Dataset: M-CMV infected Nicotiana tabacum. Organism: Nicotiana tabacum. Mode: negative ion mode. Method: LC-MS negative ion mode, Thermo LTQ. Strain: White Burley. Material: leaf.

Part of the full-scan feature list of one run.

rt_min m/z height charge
4.86 543.6 6.9e2 -
4.87 175.0 3.5e3 -
4.87 245.0 1.9e3 -
4.87 258.8 1.4e3 -
4.87 82.5 1.4e3 -
4.87 353.1 1.3e3 -
4.87 204.2 7.2e2 -
4.87 340.6 7.0e2 -
4.88 287.2 4.3e3 1
4.88 521.4 4.1e3 1
4.88 672.5 7.8e2 -
4.88 641.2 6.7e2 -
4.89 619.5 4.4e3 1
4.89 588.8 3.3e3 -
4.89 363.2 9.1e2 -
4.89 561.0 8.1e2 -
4.89 694.5 7.9e2 -
4.89 837.8 7.4e2 -
4.89 515.1 7.4e2 -
4.90 425.1 4.4e3 1
4.90 689.3 1.0e3 -
4.90 686.6 9.1e2 -
4.90 701.5 8.0e2 -
4.90 879.1 6.8e2 -
4.90 376.2 1.7e3 -
4.90 364.6 1.4e3 -
4.90 499.2 1.1e3 -
4.90 713.3 8.3e2 -
4.90 657.3 6.8e2 -
4.91 667.5 3.3e3 1
4.91 381.2 2.3e3 -
4.91 380.2 1.9e3 -
4.91 86.3 1.8e3 -
4.91 699.2 1.7e3 -
4.91 382.1 1.7e3 -
4.91 440.9 1.5e3 -
4.91 456.5 1.2e3 -
4.91 350.5 1.1e3 -
4.91 501.4 1.0e3 -
4.91 374.4 7.5e2 -
4.91 664.5 7.4e2 -
4.92 265.2 4.5e3 -
4.92 607.3 3.6e3 1
4.92 401.0 1.9e3 1
4.92 339.3 1.5e3 -
4.92 569.0 1.4e3 -
4.92 462.6 1.3e3 1
4.92 338.6 8.3e2 -
4.92 987.5 7.0e2 -
4.93 759.5 5.4e3 1
4.93 801.3 4.7e3 1
4.93 876.6 1.2e3 -
4.93 357.4 1.1e3 -
4.93 498.6 1.0e3 -
4.93 415.0 9.8e2 -
4.93 520.9 9.6e2 -
4.93 625.5 8.7e2 -
4.93 675.3 8.4e2 -
4.93 663.4 7.8e2 -
4.93 516.5 6.9e2 -
4.94 503.4 3.5e3 1
4.94 715.2 2.9e3 -
4.94 392.9 2.2e3 -
4.94 410.9 8.7e2 -
4.94 744.4 8.1e2 -
4.94 390.9 7.6e2 -
4.94 691.3 7.5e2 -
4.94 792.7 7.0e2 -
4.94 435.2 3.5e3 1
4.94 321.2 2.4e3 -
4.94 551.1 2.1e3 -
4.94 706.7 6.9e2 -
4.95 337.3 4.4e3 -
4.95 344.7 1.9e3 -
4.95 388.9 1.1e3 -
4.96 437.4 3.8e3 1
4.96 287.2 2.4e3 1
4.96 211.1 1.9e3 -
4.96 371.0 1.5e3 -
4.96 238.3 1.4e3 -
4.96 397.3 1.2e3 -
4.96 716.3 1.1e3 -
4.96 436.6 8.9e2 -
4.96 797.5 8.5e2 -
4.96 847.1 7.9e2 -
4.96 603.4 7.0e2 -
4.97 883.1 3.2e3 -
4.97 437.2 2.7e3 1
4.97 591.4 2.0e3 -
4.97 182.2 1.8e3 -
4.97 461.2 1.5e3 -
4.97 919.4 1.2e3 -
4.97 411.4 9.4e2 -
4.97 433.3 8.5e2 -
4.97 828.0 7.5e2 -
4.97 870.7 7.5e2 -
4.97 803.5 7.3e2 -
4.97 693.4 7.0e2 -
4.97 705.1 6.7e2 -
4.98 319.4 1.9e3 -
4.98 418.3 1.0e3 -
4.98 235.1 1.0e3 -
4.98 708.6 9.9e2 -
4.98 90.1 2.6e3 -
4.98 372.2 1.4e3 -
4.98 519.4 1.2e3 -
4.98 819.8 9.8e2 -
4.98 330.4 9.0e2 -
4.98 320.5 8.3e2 -
4.98 365.4 7.6e2 -
4.98 807.6 7.0e2 -
4.98 769.4 6.8e2 -
4.99 303.2 1.9e3 -
4.99 236.2 1.7e3 -
4.99 714.6 1.2e3 -
4.99 408.5 1.1e3 -
4.99 685.4 8.9e2 -
4.99 370.1 8.8e2 -
4.99 964.6 8.4e2 -
4.99 741.3 8.0e2 -
4.99 681.4 7.2e2 -
4.99 666.3 7.0e2 -
4.99 434.5 6.9e2 -
5.00 379.0 1.3e3 -
5.00 376.6 1.2e3 -
5.00 471.3 9.4e2 -
5.00 971.4 8.2e2 -
5.00 581.2 7.6e2 -
5.01 323.3 4.8e3 1
5.01 374.1 8.6e2 -
5.01 656.2 7.2e2 -
5.01 383.2 4.5e3 -
5.01 321.3 2.4e3 -
5.01 272.3 1.3e3 -
5.01 932.5 1.1e3 -
5.01 96.0 9.3e2 -
5.01 753.3 8.7e2 -
5.01 789.6 7.8e2 -
5.01 664.5 7.8e2 -
5.01 659.4 7.7e2 -
5.01 552.1 7.4e2 -
5.02 424.3 2.2e3 -
5.02 417.0 1.9e3 -
5.02 474.6 1.2e3 -
5.02 651.7 1.1e3 1
5.02 646.9 8.7e2 -
5.02 396.2 8.0e2 -
5.02 609.1 8.0e2 -
5.02 361.2 7.9e2 -
5.02 542.6 7.8e2 -
5.03 365.0 4.7e3 -
5.03 314.5 1.7e3 -
5.03 527.4 1.5e3 -
5.03 397.0 1.0e3 -
5.03 394.4 9.9e2 -
5.03 875.5 7.9e2 -
5.03 883.4 7.8e2 -
5.03 206.2 7.7e2 -
5.03 556.8 7.7e2 -
5.03 467.4 7.6e2 -
5.04 380.6 5.6e3 -
5.04 385.1 3.9e3 -
5.04 111.1 3.8e3 -
5.04 445.3 3.1e3 -
5.04 235.2 2.8e3 -
5.04 379.5 2.0e3 -
5.04 273.0 1.9e3 -
5.04 469.3 1.7e3 1
5.04 362.4 1.0e3 -
5.04 729.4 8.5e2 -
5.04 278.4 7.5e2 -
5.04 643.5 6.7e2 -
5.05 251.0 4.4e3 1
5.05 697.0 4.2e3 -
5.05 707.3 3.4e3 1
5.05 412.8 2.8e3 -
5.05 400.8 2.8e3 -
5.05 239.1 2.6e3 -
5.05 426.9 1.6e3 -
5.05 421.1 1.3e3 -
5.05 861.3 1.0e3 -
5.05 432.3 1.0e3 -
5.05 548.7 9.6e2 -
5.05 495.4 7.6e2 -
5.05 665.1 7.1e2 -
5.05 474.8 4.9e3 -
5.05 366.4 4.1e3 -
5.05 491.4 2.5e3 -
5.05 651.4 2.3e3 1
5.05 603.4 1.6e3 -
5.05 629.3 1.5e3 -
5.05 451.2 1.4e3 -
5.05 917.4 1.0e3 -
5.05 363.3 9.6e2 -
5.05 240.2 8.3e2 -
5.05 938.6 7.6e2 -
5.05 898.8 7.6e2 -
5.05 435.4 7.5e2 -
5.05 587.2 6.9e2 -
5.06 420.8 1.3e3 -
5.06 649.4 1.1e3 -
5.06 862.4 1.0e3 -
5.06 543.4 9.5e2 -
5.06 737.2 8.6e2 -
5.07 380.4 2.7e3 -
5.07 523.4 2.4e3 -
5.07 287.3 1.7e3 -
5.07 561.3 1.3e3 -
5.07 709.5 8.9e2 -
5.07 717.4 8.6e2 -
5.07 605.4 8.0e2 -
5.08 280.2 3.6e3 -
5.08 699.5 1.3e3 -
5.08 591.2 9.7e2 -
5.08 771.3 8.0e2 -
5.08 727.0 7.2e2 -
5.08 639.4 7.1e2 -
5.08 265.2 3.6e3 -
5.08 409.1 2.4e3 1
5.08 340.4 1.5e3 -
5.08 672.6 9.7e2 -
5.08 797.7 8.4e2 -
5.09 593.1 5.4e3 1
5.09 482.5 3.0e3 -
5.09 257.3 2.9e3 -
5.09 566.5 1.3e3 -
5.09 231.1 1.1e3 -
5.09 761.4 1.1e3 -
5.09 772.5 8.4e2 -
5.09 705.1 8.3e2 -
5.09 689.0 8.0e2 -
5.09 675.4 7.0e2 -
5.10 791.5 2.7e3 1
5.10 481.4 1.0e3 -
5.10 304.8 9.0e2 -
5.10 745.3 9.0e2 -
5.10 972.2 8.9e2 -
5.10 797.0 7.9e2 -
5.10 412.5 7.3e2 -
5.10 673.1 6.9e2 -
5.11 335.4 5.2e3 1
5.11 579.2 3.3e3 1
5.11 545.4 2.1e3 1
5.11 370.6 1.1e3 -
5.11 514.5 1.0e3 -
5.11 833.7 1.0e3 -
5.11 434.8 1.0e3 -
5.11 515.4 9.9e2 -
5.11 670.6 8.5e2 -
5.11 286.3 8.1e2 -
5.11 633.1 7.9e2 -
5.12 321.2 4.8e3 -
5.12 364.5 3.9e3 -
5.12 426.3 2.8e3 -
5.12 440.6 2.0e3 -
5.12 645.4 2.0e3 -
5.12 584.3 1.2e3 -
5.12 425.3 1.1e3 -
5.12 521.4 1.0e3 -
5.12 500.2 1.0e3 -
5.12 660.7 8.9e2 -
5.12 439.3 7.3e2 -
5.12 513.2 7.1e2 -
5.13 160.2 2.8e3 -
5.13 501.2 2.2e3 -
5.13 753.0 2.0e3 -
5.13 375.3 1.9e3 -
5.13 392.9 1.7e3 -
5.13 428.6 1.7e3 -
5.13 887.4 1.6e3 -
5.13 583.5 1.2e3 -
5.13 410.6 1.1e3 -
5.13 323.3 4.3e3 -
5.13 322.3 3.3e3 -
5.13 237.3 1.8e3 -
5.13 625.2 1.3e3 -
5.13 665.4 1.0e3 -
5.13 899.1 8.8e2 -
5.13 248.3 8.2e2 -
5.13 876.3 7.3e2 -
5.13 508.4 6.9e2 -
5.14 206.3 3.1e3 -
5.14 399.2 2.9e3 -
5.14 353.2 2.5e3 -
5.14 374.5 2.1e3 -
5.14 377.2 1.9e3 -
5.14 376.6 1.6e3 -
5.14 524.5 1.1e3 -
5.14 530.4 1.1e3 -
5.14 386.2 1.1e3 -
5.14 230.1 9.8e2 -
5.14 710.5 7.6e2 -
5.15 619.1 5.2e3 -
5.15 338.8 4.1e3 -
5.15 392.4 2.4e3 -
5.15 372.4 2.2e3 -
5.15 289.2 1.7e3 -
5.15 698.7 1.6e3 -
5.15 414.6 1.6e3 -
5.15 366.5 1.3e3 -
5.15 497.4 1.2e3 -
5.15 891.3 1.2e3 -
5.15 361.3 1.2e3 -
5.15 847.5 1.1e3 -
5.15 394.5 1.0e3 -
5.15 886.5 8.5e2 -
5.15 549.4 8.2e2 -
5.15 622.4 7.9e2 -
5.15 912.7 1.1e3 -
5.16 271.3 5.0e3 -
5.16 921.6 4.2e3 -
5.16 280.7 2.6e3 -
5.16 443.3 2.2e3 1
5.16 272.5 1.8e3 -
5.16 342.4 1.6e3 -
5.16 943.5 1.3e3 -
5.16 402.1 1.1e3 -
5.16 386.5 1.1e3 -
5.16 463.4 8.8e2 -
5.16 861.5 8.8e2 -
5.16 974.7 8.6e2 -
5.16 743.4 8.6e2 -
5.16 898.1 7.5e2 -
5.17 635.1 5.6e3 -
5.17 249.2 3.9e3 -
5.17 920.9 1.8e3 -
5.17 344.4 1.3e3 -
5.17 875.2 1.2e3 -
5.17 419.4 1.1e3 -
5.17 762.3 1.0e3 -
5.17 487.3 6.9e2 -
5.18 335.2 1.9e3 -
5.18 434.6 1.2e3 -
5.18 350.5 1.2e3 -
5.19 629.5 2.0e3 -
5.19 613.1 2.0e3 -
5.19 362.9 1.9e3 -
5.19 378.4 1.6e3 -
5.19 696.5 1.1e3 -
5.19 945.3 9.9e2 -
5.19 673.3 8.7e2 -
5.19 615.3 8.0e2 -
5.20 340.7 1.4e3 -
5.20 897.3 9.4e2 -
5.20 374.1 9.1e2 -
5.20 437.6 7.7e2 -
5.20 325.3 5.0e3 -
5.20 396.6 3.6e3 -
5.20 922.7 3.2e3 1
5.20 324.5 2.3e3 -
5.20 262.5 2.1e3 -
5.20 713.6 1.7e3 -
5.20 637.1 1.5e3 -
5.20 460.7 1.1e3 -
5.20 755.5 9.2e2 -
5.21 691.3 5.1e3 1
5.21 412.3 3.6e3 -
5.21 290.3 2.8e3 -
5.21 474.6 1.9e3 -
5.21 362.6 1.7e3 -
5.21 360.5 1.6e3 -
5.21 306.4 1.4e3 -
5.21 773.4 1.3e3 -
5.21 632.5 1.3e3 -
5.21 473.7 1.2e3 -
5.21 368.7 1.2e3 -
5.21 476.5 1.2e3 -
5.21 744.9 1.2e3 -
5.21 487.6 1.1e3 -
5.21 944.4 1.0e3 -
5.21 259.3 9.3e2 -
5.21 555.4 9.0e2 -
5.21 779.9 8.2e2 -
5.21 488.7 7.5e2 -
5.22 455.6 5.3e3 -
5.22 365.4 5.0e3 -
5.22 579.2 4.4e3 -
5.22 395.4 3.4e3 -
5.22 310.5 1.7e3 -
5.22 308.3 1.5e3 -
5.22 698.3 1.3e3 -
5.22 527.5 1.1e3 -
5.22 388.5 9.0e2 -
5.22 358.2 8.9e2 -
5.22 453.6 8.8e2 -
5.22 202.2 8.0e2 -
5.22 783.6 7.9e2 -
5.22 601.3 6.9e2 -
5.23 649.0 5.5e3 -
5.23 397.4 4.6e3 -
5.23 197.2 3.5e3 -
5.23 118.1 3.2e3 -
5.23 364.5 2.6e3 -
5.23 339.5 2.0e3 -
5.23 727.4 1.8e3 -
5.23 353.5 1.6e3 -
5.23 506.5 1.4e3 -
5.23 286.4 1.2e3 -
5.23 832.7 1.0e3 -
5.23 549.3 1.0e3 -
